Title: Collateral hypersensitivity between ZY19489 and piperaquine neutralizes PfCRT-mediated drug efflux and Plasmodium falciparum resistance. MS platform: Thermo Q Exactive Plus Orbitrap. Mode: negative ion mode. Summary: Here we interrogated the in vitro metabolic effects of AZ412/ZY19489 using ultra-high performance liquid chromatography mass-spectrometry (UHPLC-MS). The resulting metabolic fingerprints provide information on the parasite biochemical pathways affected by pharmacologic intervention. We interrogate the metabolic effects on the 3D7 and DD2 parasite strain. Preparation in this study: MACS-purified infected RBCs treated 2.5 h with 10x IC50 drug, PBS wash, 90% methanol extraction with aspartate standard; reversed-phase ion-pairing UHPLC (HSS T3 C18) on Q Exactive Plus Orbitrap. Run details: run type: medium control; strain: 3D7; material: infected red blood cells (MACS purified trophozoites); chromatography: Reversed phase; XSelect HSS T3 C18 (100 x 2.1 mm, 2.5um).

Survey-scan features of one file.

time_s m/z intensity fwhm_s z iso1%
44 87.045 2.9e6 2 - -
44 157.123 5.0e6 4 - -
45 87.045 4.0e6 4 - -
48 87.045 3.3e6 4 - -
51 201.026 1.8e6 5 1 7
51 87.045 3.6e6 5 - -
54 141.017 1.3e7 2 - -
58 141.017 2.0e7 2 - -
59 87.045 3.7e6 3 - -
63 87.045 3.8e6 4 - -
64 157.123 4.4e6 4 - -
67 141.017 3.0e7 4 - -
68 87.045 4.1e6 7 - -
69 87.045 4.4e6 4 - -
69 115.077 1.2e6 49 - -
70 157.123 5.0e6 7 - -
74 141.017 6.1e7 2 1 0
74 87.045 3.7e6 5 - -
74 797.043 1.1e6 13 1 23
74 127.001 7.8e5 12 - -
75 715.040 2.4e6 13 - -
78 142.020 2.4e6 2 - -
80 633.036 3.2e6 12 - -
80 127.001 1.2e6 8 - -
80 485.004 8.2e5 11 1 14
80 567.007 8.0e5 12 1 19
81 141.017 9.9e7 8 1 0
81 305.024 2.2e7 12 1 9
81 223.020 2.2e7 12 1 7
81 387.027 1.3e7 12 1 12
81 469.030 7.9e6 13 1 12
81 551.033 5.3e6 13 1 15
81 142.020 4.4e6 4 - -
81 320.997 1.1e6 11 1 10
81 403.001 1.1e6 11 1 10
81 291.008 9.7e5 25 1 8
81 156.991 9.7e5 8 - -
81 127.997 8.6e5 3 - -
81 169.048 8.3e5 15 1 7
81 373.011 7.1e5 18 1 10
81 186.039 1.8e6 5 1 7
81 337.111 1.8e6 4 1 12
81 419.114 1.3e6 3 1 12
81 501.118 8.2e5 3 1 16
82 173.104 6.6e6 3 1 6
82 157.123 4.8e6 3 - -
82 87.045 4.5e6 2 1 5
82 255.108 3.5e6 4 1 8
82 239.078 2.1e6 6 1 9
82 213.050 1.8e6 5 1 7
82 118.051 1.6e6 2 1 5
82 154.062 8.8e5 4 1 8
82 129.092 7.8e5 79 1 10
82 179.056 7.5e5 6 1 7
83 200.054 2.1e6 6 1 7
83 156.103 1.1e6 296 1 9
83 212.054 9.6e5 6 1 8
83 131.046 2.3e6 6 1 5
83 130.051 2.2e6 6 1 7
83 145.062 9.5e5 6 1 7
83 217.003 8.2e5 5 1 6
84 141.017 1.7e7 7 - -
85 164.039 1.6e6 6 1 6
86 114.056 1.6e6 2 - -
89 114.056 7.3e6 5 1 6
89 196.059 3.0e6 5 1 8
89 278.062 8.9e5 5 1 11
91 116.072 2.1e6 2 - -
92 116.072 6.0e6 2 - -
93 141.017 1.6e7 10 - -
93 87.045 2.9e6 7 - -
93 280.078 7.5e5 12 1 10
94 198.075 2.8e6 16 - -
98 87.045 3.5e6 3 - -
99 116.072 6.0e6 2 - -
99 87.045 2.9e6 5 - -
101 157.123 4.6e6 14 - -
101 87.045 3.7e6 5 - -
102 141.017 6.9e6 5 - -
103 116.072 6.5e6 2 1 6
104 116.072 7.2e6 4 1 6
110 141.017 5.8e6 10 - -
110 157.123 5.2e6 14 - -
111 87.045 2.9e6 4 - -
115 141.017 4.4e6 3 - -
122 157.123 5.1e6 10 - -
124 157.124 5.0e6 2 - -
124 148.044 2.8e6 4 - -
125 87.045 3.5e6 10 - -
128 141.017 2.5e6 7 - -
129 148.044 3.5e6 5 1 6
130 87.045 3.2e6 4 - -
132 157.123 5.2e6 15 - -
132 233.155 7.7e5 338 - -
133 87.045 3.3e6 2 - -
134 143.108 1.3e6 56 - -
135 141.017 2.3e6 5 - -
137 87.045 3.4e6 5 - -
138 157.124 5.1e6 3 - -
138 141.017 2.5e6 4 - -
140 87.045 3.3e6 3 - -
146 157.123 5.3e6 12 1 11
146 171.139 1.0e6 98 - -
146 218.140 7.3e5 310 - -
146 87.045 3.5e6 5 - -
149 87.045 3.3e6 2 - -
151 157.062 1.1e6 4 1 7
153 121.030 1.2e6 340 - -
153 141.092 1.2e6 322 - -
153 157.087 8.5e5 317 1 9
153 155.072 8.0e5 100 - -
154 130.087 1.7e6 2 - -
154 171.103 1.4e6 337 - -
154 143.108 1.3e6 162 - -
154 159.103 1.2e6 354 - -
155 87.045 2.9e6 4 - -
158 130.087 1.9e7 5 1 9
162 130.087 2.3e7 7 - -
164 130.087 2.1e7 10 1 10
165 283.164 1.2e6 20 1 14
165 226.076 7.7e5 25 - -
165 115.077 1.2e6 231 - -
173 87.045 3.5e6 4 - -
176 87.045 3.2e6 4 - -
176 131.091 1.9e6 9 1 4
176 146.046 3.7e6 3 - -
177 130.087 2.0e7 7 1 0
177 157.124 4.7e6 4 - -
180 146.046 5.8e6 5 - -
182 146.046 5.4e6 12 - -
186 180.067 6.8e6 16 1 10
186 87.045 3.3e6 6 - -
187 157.123 5.0e6 8 - -
187 130.088 2.6e6 3 - -
188 87.045 3.1e6 4 - -
191 87.045 2.6e6 4 - -
194 157.123 4.7e6 7 1 0
194 87.045 3.0e6 5 - -
196 132.030 1.1e6 4 - -
198 87.045 2.8e6 4 - -
200 146.046 4.2e6 2 - -
201 146.046 7.3e6 2 - -
204 146.046 1.5e7 5 1 0
204 130.087 2.0e6 21 - -
206 132.030 4.1e6 9 - -
206 147.049 8.5e5 8 1 2
207 146.046 1.5e7 5 1 0
209 87.045 2.4e6 4 - -
211 132.030 4.0e6 22 - -
213 141.017 1.1e6 14 - -
217 157.123 4.1e6 4 - -
217 87.045 2.7e6 4 - -
220 87.045 2.8e6 6 - -
221 157.123 4.4e6 10 - -
223 141.017 1.2e6 36 - -
231 132.030 3.5e6 4 - -
232 87.045 2.6e6 4 - -
233 157.123 4.3e6 15 - -
233 87.045 2.4e6 2 - -
236 132.030 1.1e7 6 - -
239 87.045 2.0e6 3 - -
239 132.030 1.3e7 9 1 5
241 87.045 2.1e6 6 - -
248 87.045 2.3e6 3 - -
250 157.123 4.3e6 11 - -
252 141.017 1.3e6 6 - -
253 87.045 2.3e6 2 - -
253 130.087 1.5e6 25 - -
255 87.045 2.4e6 2 - -
258 157.123 4.1e6 2 - -
261 87.045 2.6e6 6 - -
268 141.017 1.3e6 9 - -
268 130.087 1.2e6 5 - -
269 87.045 2.6e6 2 - -
274 87.045 1.9e6 3 - -
280 87.045 2.4e6 7 - -
280 130.087 1.2e6 3 - -
285 87.045 2.7e6 7 - -
286 157.123 4.4e6 9 - -
292 157.123 4.2e6 7 - -
293 141.017 1.2e6 9 - -
295 157.123 4.3e6 7 - -
298 141.017 1.2e6 8 - -
309 157.123 4.7e6 12 - -
309 143.108 1.2e6 15 - -
319 152.002 1.8e6 6 1 3
323 143.108 1.1e6 5 - -
325 157.123 4.7e6 5 - -
327 141.017 1.2e6 7 - -
329 115.077 8.6e5 98 - -
335 141.017 1.2e6 4 - -
342 157.123 6.1e6 24 - -
342 143.108 1.4e6 26 - -
342 141.017 1.3e6 7 - -
342 171.139 1.1e6 222 - -
342 255.233 9.5e5 342 - -
342 155.072 7.8e5 254 - -
355 141.017 1.2e6 32 - -
359 157.123 4.7e6 12 - -
359 143.108 1.1e6 26 - -
363 157.123 4.3e6 2 - -
363 87.045 2.6e6 2 1 5
366 87.045 2.4e6 6 - -
369 87.045 2.1e6 4 - -
372 157.123 4.4e6 21 - -
373 96.970 8.5e5 4 - -
383 96.970 5.2e6 7 - -
383 96.970 4.7e6 2 - -
386 96.970 7.3e6 4 - -
388 96.970 8.4e6 3 - -
388 157.124 3.5e6 3 - -
390 96.970 1.0e7 3 - -
391 96.970 9.8e6 2 - -
393 96.970 1.2e7 2 - -
394 96.970 1.3e7 2 - -
394 164.072 4.7e6 2 - -
395 96.970 1.6e7 2 - -
397 87.045 1.9e6 3 - -
398 157.123 3.8e6 14 1 0
398 165.075 1.1e6 7 1 6
399 96.970 1.9e7 2 - -
399 262.049 1.8e6 7 1 11
401 96.970 2.4e7 4 - -
403 96.970 2.4e7 2 - -
403 87.045 2.4e6 5 - -
403 130.087 1.3e6 91 - -
406 96.970 2.6e7 4 - -
407 96.970 2.8e7 3 - -
408 130.087 1.5e6 6 - -
410 87.045 2.0e6 4 - -
410 96.970 3.3e7 3 - -
411 96.970 4.1e7 7 - -
411 87.045 2.0e6 2 - -
413 87.045 1.9e6 2 - -
415 130.087 1.6e6 6 - -
419 96.970 4.3e7 6 - -
420 96.970 4.8e7 2 - -
422 96.970 5.5e7 2 - -
423 96.970 5.8e7 3 - -
425 130.087 1.7e6 7 - -
426 140.977 9.0e5 44 - -
427 196.951 1.1e6 6 - -
427 87.045 2.3e6 12 - -
427 130.087 1.9e6 9 - -
430 194.947 6.5e7 34 - -
430 292.924 3.5e7 34 1 0
430 176.936 1.5e7 33 - -
430 390.901 1.0e7 34 1 1
430 87.045 2.0e6 5 - -
430 488.878 3.2e6 31 1 1
431 96.970 6.4e7 2 - -
432 96.970 6.6e7 3 1 0
432 294.928 8.7e5 34 - -
433 586.855 1.5e6 29 - -
434 96.970 7.1e7 4 1 0
437 96.970 6.6e7 8 - -
437 87.045 1.9e6 5 - -
438 130.087 1.9e6 19 - -
438 121.030 7.6e5 9 - -
440 87.045 1.9e6 8 - -
441 132.946 2.0e6 4 - -
444 132.946 3.4e6 4 - -
445 134.943 1.3e6 7 - -
447 87.045 1.6e6 6 - -
449 132.946 4.7e6 8 - -
449 314.906 8.4e5 11 - -
449 216.929 7.1e5 10 - -
449 96.970 1.3e7 4 - -
452 154.928 8.5e5 9 - -
452 200.098 2.1e6 34 1 9
452 134.895 1.3e6 10 - -
453 197.808 2.8e6 5 1 2
453 195.811 2.3e6 5 1 2
453 132.946 4.7e6 4 - -
453 134.943 1.7e6 7 - -
454 134.895 1.7e6 3 - -
455 157.123 2.2e6 2 - -
455 87.045 1.9e6 2 - -
455 214.114 8.4e5 4 1 10
456 157.123 2.0e6 15 - -
456 87.045 1.8e6 10 - -
458 130.087 2.0e6 3 - -
460 130.088 1.8e6 4 - -
465 87.045 1.1e6 7 - -
475 128.035 1.4e6 9 - -
477 256.161 2.9e6 21 1 14
477 128.036 1.8e6 2 - -
477 87.045 1.0e6 10 - -
479 164.012 8.9e5 2 - -
479 128.035 1.7e7 2 - -
480 117.019 8.7e5 9 - -
481 128.035 1.2e8 4 1 3
481 199.969 6.6e6 4 1 3
481 116.072 9.3e5 29 - -
482 164.012 1.6e7 3 1 4
483 165.015 1.0e6 4 1 13
483 128.035 2.2e8 2 1 0
483 129.039 1.4e7 2 1 13
483 117.020 1.0e6 5 1 7
484 128.035 2.2e8 2 1 0
484 129.039 1.4e7 3 1 13
484 87.045 1.0e6 3 - -
484 114.056 8.2e5 10 - -
485 257.078 2.9e6 6 1 11
485 144.030 1.2e6 6 1 7
485 128.035 1.9e8 3 1 0
486 130.087 3.6e6 8 - -
487 87.045 1.5e6 3 - -
487 116.072 1.4e6 30 1 7
488 130.087 3.9e6 4 - -
489 114.056 1.0e6 85 - -
490 157.123 2.2e6 5 - -
491 130.087 3.7e6 6 1 10
492 141.017 1.4e6 5 - -
494 157.123 2.4e6 5 - -
496 87.045 2.2e6 4 - -
497 130.087 2.9e6 14 - -
498 141.017 2.0e6 8 - -
502 128.036 2.6e6 11 - -
503 157.123 2.6e6 10 - -
503 141.017 2.2e6 8 - -
507 89.024 7.5e5 38 - -
508 130.087 2.3e6 2 - -
509 157.123 2.9e6 11 - -
510 141.017 2.7e6 9 - -
520 87.045 2.6e6 33 - -
520 130.087 1.9e6 5 - -
523 130.087 1.9e6 12 - -
530 157.123 3.0e6 19 - -
546 87.045 2.5e6 2 - -
546 121.030 9.9e5 88 1 8
547 87.045 2.9e6 8 - -
547 155.072 7.2e5 158 - -
548 157.123 3.6e6 16 1 10
548 159.103 1.3e6 85 - -
548 171.103 1.0e6 67 - -
549 141.092 7.9e5 219 1 10
551 157.123 3.4e6 7 - -
551 141.017 3.4e6 47 - -
553 146.966 1.1e6 2 - -
556 124.984 1.3e6 3 - -
556 87.045 3.0e6 4 1 5
558 87.045 3.6e6 5 1 4
558 157.123 3.5e6 15 - -
558 146.966 3.0e6 4 - -
558 143.108 9.0e5 84 1 10
558 115.077 8.6e5 84 1 7
559 124.984 2.2e6 5 - -
560 146.966 2.9e6 8 - -
561 130.087 2.1e6 4 - -
562 171.103 1.0e6 18 1 10
562 157.087 8.1e5 158 - -
563 130.087 2.5e6 4 - -
563 226.145 1.4e6 16 1 13
563 255.233 8.0e5 444 1 17
570 141.017 3.0e6 7 - -
575 157.124 2.2e6 5 - -
587 159.103 7.6e5 18 - -
595 141.017 1.6e6 18 - -
595 171.103 7.2e5 4 - -
602 159.103 8.6e5 16 - -
603 157.124 2.5e6 18 - -
605 171.103 7.4e5 7 - -
607 171.103 7.3e5 6 - -
607 130.088 7.2e5 173 - -
616 157.124 2.5e6 4 - -
617 159.103 8.8e5 6 - -
618 141.017 1.7e6 25 - -
618 171.103 7.3e5 8 - -
621 159.103 9.0e5 5 - -
621 171.103 7.6e5 5 - -
622 157.124 2.5e6 7 - -
625 159.103 8.7e5 11 - -
629 171.103 7.4e5 11 - -
642 157.124 2.5e6 29 - -
643 171.103 7.5e5 3 - -
651 171.103 7.7e5 8 - -
653 159.103 9.8e5 12 - -
653 214.182 8.5e5 70 - -
661 171.103 7.6e5 5 - -
662 159.103 1.0e6 6 - -
665 159.103 9.8e5 3 - -
668 157.124 2.5e6 11 - -
669 157.124 2.3e6 3 - -
671 141.017 1.9e6 53 - -
671 159.103 1.0e6 8 - -
671 171.103 8.1e5 13 - -
679 157.124 2.4e6 6 - -
679 159.103 1.0e6 6 - -
679 171.103 7.7e5 6 - -
683 159.103 9.9e5 7 - -
684 141.017 1.9e6 6 - -
688 157.124 2.3e6 3 - -
691 157.124 2.4e6 6 - -
691 171.103 8.2e5 8 - -
697 159.103 1.0e6 30 - -
701 141.017 2.2e6 17 - -
701 157.124 2.0e6 3 - -
703 217.003 3.4e6 5 1 7
705 141.017 2.0e6 8 - -
